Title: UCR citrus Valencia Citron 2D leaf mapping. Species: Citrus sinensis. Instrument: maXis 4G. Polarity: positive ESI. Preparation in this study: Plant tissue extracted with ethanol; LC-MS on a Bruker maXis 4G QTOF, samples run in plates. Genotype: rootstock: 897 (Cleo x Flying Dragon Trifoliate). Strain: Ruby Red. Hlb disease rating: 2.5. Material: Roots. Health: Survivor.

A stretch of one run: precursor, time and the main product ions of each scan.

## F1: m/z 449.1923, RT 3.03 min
<peaks>
97.0302|8.08;
99.0421|7.32;
145.0502|12.65;
146.0570|6.71;
206.0886|5.33;
207.0717|10.21;
240.1024|6.40;
288.1249|7.17;
313.0175|5.18;
326.1285|6.86;
337.1678|10.21;
359.1554|7.78;
367.1653|5.49;
368.1687|11.74;
375.1226|5.33;
400.1082|5.18;
411.1921|10.06;
418.0854|6.71;
426.2000|5.18;
433.1880|6.40;
434.1484|5.33;
449.1930|100.00
</peaks>

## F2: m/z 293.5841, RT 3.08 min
<peaks>
95.0479|19.56;
105.0323|62.35;
106.0348|16.24;
126.9699|13.65;
135.1142|12.55;
146.9933|13.65;
157.0132|25.83;
173.0067|13.65;
175.0340|27.69;
177.0037|27.69;
201.0038|32.10;
219.0191|28.05;
224.1078|100.00;
230.0735|12.55;
237.0291|13.65;
251.0448|14.03;
251.0739|56.45;
261.0363|31.74;
262.0585|17.71;
269.0703|15.12;
280.0949|13.28;
284.0510|20.67
</peaks>

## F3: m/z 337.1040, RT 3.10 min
<peaks>
110.9758|4.54;
159.1032|4.35;
161.9839|6.05;
173.0809|6.62;
175.0922|5.29;
179.0917|5.10;
215.8660|4.73;
217.1606|5.48;
231.0959|5.48;
241.0761|9.27;
243.0104|5.67;
252.0626|4.73;
257.0846|6.24;
266.1411|5.10;
284.1211|7.18;
294.9182|5.10;
301.0297|5.29;
310.9677|4.54;
313.1065|5.48;
321.0866|7.56;
335.1468|6.43;
337.1043|100.00
</peaks>

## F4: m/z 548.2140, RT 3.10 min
<peaks>
105.0317|17.24;
145.0505|4.57;
203.0695|4.38;
207.0629|5.24;
213.0939|4.76;
219.1741|6.67;
221.1938|3.81;
224.1068|100.00;
225.1091|6.29;
242.1165|41.33;
243.1202|7.14;
251.1027|3.81;
271.0557|4.76;
325.1063|4.00;
337.0985|5.24;
368.1802|4.57;
399.1303|4.10;
491.1029|4.38;
527.1196|4.10;
527.2167|4.57;
527.4965|4.48;
545.1165|13.43
</peaks>

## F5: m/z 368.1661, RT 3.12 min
<peaks>
121.0988|9.66;
133.0982|3.80;
195.1006|6.12;
207.0658|12.34;
208.0664|3.54;
231.0525|3.80;
237.0300|5.00;
241.0392|4.83;
259.0508|4.66;
278.1355|4.66;
333.7678|3.71;
341.1497|6.64;
350.1586|50.54;
350.6571|13.89;
351.1089|4.06;
351.1622|8.28;
359.1609|71.19;
359.6626|22.52;
361.1586|8.03;
366.0939|4.06;
366.1380|4.14;
368.1657|100.00
</peaks>

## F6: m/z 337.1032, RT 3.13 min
<peaks>
84.0521|3.18;
119.0830|5.97;
127.0363|3.85;
137.0381|3.31;
149.0908|3.58;
165.0092|3.71;
201.0467|5.57;
226.9904|3.71;
229.0822|3.98;
259.0420|3.98;
266.0600|4.24;
277.0981|3.98;
288.8910|4.11;
293.3644|3.31;
295.1157|3.58;
298.8537|3.45;
304.1056|7.03;
305.1175|3.45;
310.1231|4.11;
312.9267|3.45;
317.2005|3.58;
337.1060|100.00
</peaks>

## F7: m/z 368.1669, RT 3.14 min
<peaks>
81.0691|10.93;
85.0302|10.93;
87.0531|11.74;
121.1021|19.84;
158.9915|14.17;
175.0353|32.79;
189.1608|11.74;
207.0607|35.62;
226.1810|14.58;
241.0381|14.98;
267.0040|11.74;
289.7914|12.95;
297.1185|13.77;
297.9907|14.58;
313.0979|14.58;
328.1187|15.38;
342.1266|11.74;
350.6608|29.57;
359.1612|76.12;
360.1702|16.60;
366.6632|12.15;
368.1675|100.00
</peaks>

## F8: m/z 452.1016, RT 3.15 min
<peaks>
121.0995|5.02;
131.0463|3.29;
175.0394|17.74;
187.0374|12.19;
187.0737|4.50;
203.0684|100.00;
204.0720|22.31;
205.0859|12.81;
208.0311|3.72;
208.0675|3.81;
215.0701|3.03;
244.9658|3.63;
245.0815|46.12;
246.0790|8.31;
269.1310|3.46;
273.0609|5.36;
288.0851|11.42;
416.0859|3.55;
420.0475|3.29;
434.0908|4.41;
449.1873|5.62;
449.6945|3.81
</peaks>

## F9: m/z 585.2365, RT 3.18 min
<peaks>
159.1151|20.54;
183.1111|21.37;
197.1354|19.18;
207.0654|38.92;
213.1260|19.46;
319.2061|20.54;
339.2352|20.00;
381.2352|34.52;
391.2244|20.54;
399.2555|29.59;
410.2379|29.05;
415.2438|24.11;
427.2493|75.05;
428.2512|20.83;
445.2590|60.55;
446.2597|32.06;
463.2723|55.91;
464.2690|28.22;
505.2775|100.00;
506.2823|19.46;
525.2086|32.89;
543.2228|40.55
</peaks>

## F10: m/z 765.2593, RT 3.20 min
<peaks>
267.1733|4.39;
409.2018|4.25;
421.2038|8.93;
439.2151|15.49;
440.2146|7.60;
457.2234|11.37;
465.1960|10.88;
483.2084|11.93;
484.2108|5.58;
493.1951|5.02;
501.2180|7.50;
502.2182|4.71;
511.1699|6.70;
581.1769|9.94;
582.1770|5.06;
599.1842|5.69;
701.2134|100.00;
702.2178|27.10;
703.2098|7.75;
719.2242|12.84;
720.2302|7.32;
742.2490|5.41
</peaks>

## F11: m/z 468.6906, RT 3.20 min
<peaks>
130.0650|11.75;
131.0661|2.26;
207.0657|2.84;
232.1058|2.62;
241.0860|2.57;
243.0521|2.13;
260.0926|2.08;
277.1209|2.48;
304.0782|4.97;
307.1257|2.39;
342.1375|2.79;
348.1393|2.97;
375.6638|2.53;
381.6548|2.13;
407.1423|2.22;
413.1637|2.04;
446.1833|2.66;
460.1795|9.22;
460.6742|5.76;
461.6840|3.10;
466.1369|3.37;
468.6906|100.00
</peaks>

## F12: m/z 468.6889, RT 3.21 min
<peaks>
130.0667|7.37;
153.0254|2.87;
170.0661|3.10;
218.1087|2.63;
237.1003|2.28;
242.0447|2.40;
279.0829|2.11;
288.9029|2.22;
341.1345|3.16;
394.4313|2.17;
405.6701|2.81;
420.1616|2.22;
445.7290|2.75;
446.1757|2.69;
454.6917|10.88;
455.7014|2.22;
459.6909|2.40;
460.1763|8.37;
460.6756|6.09;
461.6914|2.69;
465.4821|2.81;
468.6900|100.00
</peaks>

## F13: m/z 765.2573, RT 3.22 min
<peaks>
207.0661|10.71;
333.1531|5.25;
413.2041|7.66;
421.2047|12.84;
437.2134|5.82;
439.2130|15.75;
457.2396|6.52;
483.2094|20.29;
493.1600|12.05;
501.2206|10.78;
511.1682|7.80;
519.1733|6.03;
537.1903|12.13;
539.1663|6.45;
561.2435|6.03;
581.1822|7.02;
599.1937|9.08;
701.2160|100.00;
702.2192|27.81;
703.2134|11.63;
719.2250|12.62;
742.2373|7.09
</peaks>

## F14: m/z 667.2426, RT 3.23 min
<peaks>
207.0599|13.57;
260.0540|15.55;
274.0700|16.78;
340.1213|9.63;
465.2708|12.84;
509.2558|24.19;
527.2656|29.13;
528.2523|13.09;
541.2757|14.07;
543.2903|16.05;
545.2723|33.84;
546.2769|11.85;
569.1990|18.27;
569.2745|78.52;
570.2806|37.28;
578.1888|9.88;
587.2288|10.62;
587.2856|100.00;
588.2907|29.64;
610.3116|10.13;
664.2159|27.66;
665.2120|10.37
</peaks>

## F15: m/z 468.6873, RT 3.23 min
<peaks>
130.0655|29.96;
131.0688|10.12;
147.0375|7.59;
180.0749|8.75;
195.0324|6.81;
212.0774|6.62;
231.1144|8.56;
241.0509|7.39;
259.0797|7.98;
306.1140|10.50;
315.0776|9.34;
330.0630|7.20;
372.0918|7.59;
375.0784|11.87;
391.0958|9.92;
413.1683|6.62;
432.1174|9.73;
454.1931|8.95;
454.7000|7.78;
460.1754|23.16;
467.1846|25.49;
468.6931|100.00
</peaks>

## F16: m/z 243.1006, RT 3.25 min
<peaks>
81.0675|9.45;
105.0233|8.66;
120.0825|11.02;
127.0521|13.39;
128.0612|7.48;
131.0491|22.44;
147.0847|11.81;
153.0654|9.06;
175.0356|23.23;
186.0299|17.71;
186.1040|15.36;
189.0267|11.02;
189.0533|29.93;
196.0340|10.63;
200.9232|8.27;
202.0644|22.05;
202.9403|9.06;
202.9822|11.02;
203.0703|13.39;
213.0539|25.59;
224.1103|7.87;
243.1016|100.00
</peaks>

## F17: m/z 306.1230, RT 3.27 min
<peaks>
98.9740|6.13;
120.0421|5.91;
130.0354|6.57;
131.0848|5.47;
132.0405|5.91;
145.0298|6.13;
161.0961|5.91;
177.0637|11.38;
187.0780|8.31;
195.0089|5.69;
201.0213|5.91;
217.0858|5.91;
219.0580|5.91;
249.1013|5.69;
259.0927|12.70;
260.1011|5.91;
261.1045|7.44;
263.9043|5.69;
271.0999|5.69;
295.1018|7.88;
302.0840|6.57;
306.1233|100.00
</peaks>

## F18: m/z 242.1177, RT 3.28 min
<peaks>
105.0306|100.00;
106.0394|27.36;
121.0669|66.98;
122.0693|23.59;
156.0542|16.99;
159.0038|17.92;
175.0368|75.47;
178.0056|25.47;
180.0539|30.20;
183.0187|26.42;
184.9704|30.20;
187.0450|24.53;
187.0702|18.87;
188.0721|17.92;
189.0511|55.69;
193.0709|27.36;
200.0832|21.70;
201.0337|22.64;
208.9312|24.53;
209.0631|16.05;
215.0775|16.99;
221.1273|17.92
</peaks>

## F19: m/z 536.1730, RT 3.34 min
<peaks>
134.0633|22.63;
181.0921|27.74;
199.1026|27.74;
203.1787|23.35;
207.0629|69.35;
224.1071|25.54;
245.0772|28.48;
273.0601|72.26;
288.0551|24.09;
288.0900|53.30;
288.1194|100.00;
289.1209|50.35;
302.0569|24.83;
311.2534|34.30;
318.1882|24.83;
351.2385|23.35;
354.0803|32.11;
372.1132|28.48;
372.2946|24.09;
477.1243|26.28;
492.1685|29.93;
534.2396|23.35
</peaks>

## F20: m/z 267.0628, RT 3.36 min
<peaks>
98.9758|6.60;
121.0538|8.18;
135.1088|5.66;
147.0795|5.98;
152.0537|5.98;
156.9878|5.66;
161.0051|5.03;
173.0093|4.72;
185.0608|6.92;
195.0148|9.44;
198.9516|6.92;
203.9982|5.98;
206.1164|5.35;
207.0896|14.78;
213.0715|4.72;
220.1369|6.29;
251.1364|6.60;
251.1853|4.40;
253.0997|7.23;
259.0944|4.72;
264.9158|6.29;
267.0656|100.00
</peaks>

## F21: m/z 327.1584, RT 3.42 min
<peaks>
120.0449|13.01;
131.0513|10.03;
183.0860|19.34;
189.0551|10.03;
217.0594|12.27;
220.9415|10.41;
227.0755|13.38;
239.0659|18.96;
240.0720|10.41;
241.0872|17.47;
253.0892|10.03;
255.0159|10.03;
257.1557|11.52;
259.0983|11.15;
271.0971|34.20;
286.0689|12.27;
286.1180|16.72;
294.0925|9.67;
297.1068|20.81;
298.1058|9.67;
307.0623|10.78;
327.1608|100.00
</peaks>

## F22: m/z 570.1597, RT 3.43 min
<peaks>
119.0495|11.67;
147.0449|16.58;
175.1569|5.97;
177.0336|22.68;
179.0485|6.10;
180.0470|14.06;
226.0545|42.70;
229.0888|9.15;
245.0736|6.10;
275.0517|24.13;
279.0424|11.67;
294.1112|6.76;
306.0823|8.09;
314.1443|6.63;
329.0680|12.20;
404.0945|100.00;
405.0913|11.27;
406.0811|6.37;
552.1514|35.40;
553.1523|21.22;
554.1431|12.60;
567.2245|6.37
</peaks>

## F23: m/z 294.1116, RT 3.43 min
<peaks>
130.0642|8.67;
133.0521|7.40;
144.0782|5.08;
147.0384|4.86;
167.0693|5.50;
176.0862|5.92;
187.0782|9.52;
189.0899|4.65;
203.0669|5.29;
216.0266|5.08;
216.9955|5.08;
228.9933|7.19;
237.9268|4.65;
250.9292|5.29;
251.0653|6.98;
252.0732|7.61;
273.0623|4.86;
274.1483|25.78;
275.1959|4.86;
286.0701|4.86;
286.1410|6.13;
294.1120|100.00
</peaks>

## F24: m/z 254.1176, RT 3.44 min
<peaks>
96.0477|1.98;
105.0330|100.00;
106.0337|3.36;
107.0174|2.50;
123.0799|2.15;
133.0717|2.93;
135.0414|2.41;
135.0836|3.02;
136.9499|2.33;
146.0548|1.72;
168.0502|3.02;
176.9407|1.72;
192.9862|1.81;
209.9394|2.15;
211.1155|1.90;
232.9935|2.41;
234.9404|2.93;
235.9366|2.84;
241.0838|2.76;
248.9408|1.81;
250.9548|2.84;
254.1189|75.44
</peaks>

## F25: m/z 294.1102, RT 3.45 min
<peaks>
119.0489|5.57;
141.0018|5.76;
172.0684|5.37;
185.0479|5.57;
193.0574|6.16;
196.9746|5.17;
202.0882|5.37;
220.1428|7.56;
236.0596|4.97;
248.1261|5.17;
251.0664|10.74;
252.0696|7.16;
264.0679|10.74;
267.0397|5.57;
268.0919|6.36;
270.0685|8.15;
273.0529|9.14;
274.1423|11.33;
275.0745|5.17;
277.1737|5.17;
286.1311|7.95;
294.1108|100.00
</peaks>

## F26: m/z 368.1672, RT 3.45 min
<peaks>
151.1488|6.15;
160.0838|5.92;
163.1102|11.16;
172.0860|5.92;
175.0372|9.80;
177.0578|7.52;
181.0490|5.92;
207.0607|17.99;
219.0165|7.75;
239.0545|6.38;
241.0709|6.84;
245.1210|8.43;
248.1312|6.60;
257.0626|11.61;
297.0258|6.38;
323.1272|7.75;
341.6644|6.38;
358.1576|18.68;
359.1611|10.25;
360.1611|7.29;
366.1424|20.04;
368.1678|100.00
</peaks>

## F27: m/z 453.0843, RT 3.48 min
<peaks>
85.0280|2.02;
127.0409|1.18;
175.0400|11.71;
176.0675|1.29;
187.0391|7.15;
203.0708|100.00;
204.0740|13.28;
214.0966|1.08;
215.1103|2.00;
245.0811|41.85;
246.0861|8.23;
419.0690|1.21;
443.1625|1.13;
453.0799|2.66
</peaks>

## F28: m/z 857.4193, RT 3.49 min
<peaks>
121.0633|8.42;
125.0989|8.88;
135.1144|10.11;
137.0961|8.73;
147.1170|7.97;
149.0943|23.74;
177.0529|9.34;
195.1167|7.97;
207.0676|33.69;
263.1732|8.27;
303.1975|8.12;
361.2007|9.34;
479.2836|8.27;
497.2909|30.93;
498.2941|19.60;
515.2999|100.00;
516.3007|37.67;
517.3168|22.81;
533.3105|39.82;
534.3177|9.65;
535.3221|8.42;
613.2463|7.97
</peaks>

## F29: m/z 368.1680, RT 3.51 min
<peaks>
87.0417|2.38;
97.0267|3.82;
121.1048|2.84;
127.0367|6.04;
145.0494|4.47;
158.9968|3.13;
207.0650|5.29;
209.0475|2.29;
215.0592|2.19;
219.0205|2.12;
221.0766|2.25;
237.0261|5.00;
238.1272|2.55;
251.0932|2.12;
259.0501|4.15;
278.1387|2.35;
282.1121|2.58;
341.1492|4.93;
350.1583|7.61;
359.1606|23.88;
359.6579|6.96;
368.1666|100.00
</peaks>

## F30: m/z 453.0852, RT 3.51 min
<peaks>
149.0571|3.93;
175.0397|7.63;
176.0443|7.70;
187.0453|4.23;
202.0900|3.02;
203.0702|100.00;
203.1518|2.49;
204.0722|13.89;
217.0856|2.72;
245.0811|42.46;
246.0853|2.42;
269.0634|3.25;
273.0023|3.02;
273.0591|6.65;
274.0678|3.10;
288.0814|24.40;
289.0865|2.94;
368.1873|3.40;
389.0397|3.32;
432.8400|2.49;
450.1324|2.87;
450.7029|2.42
</peaks>
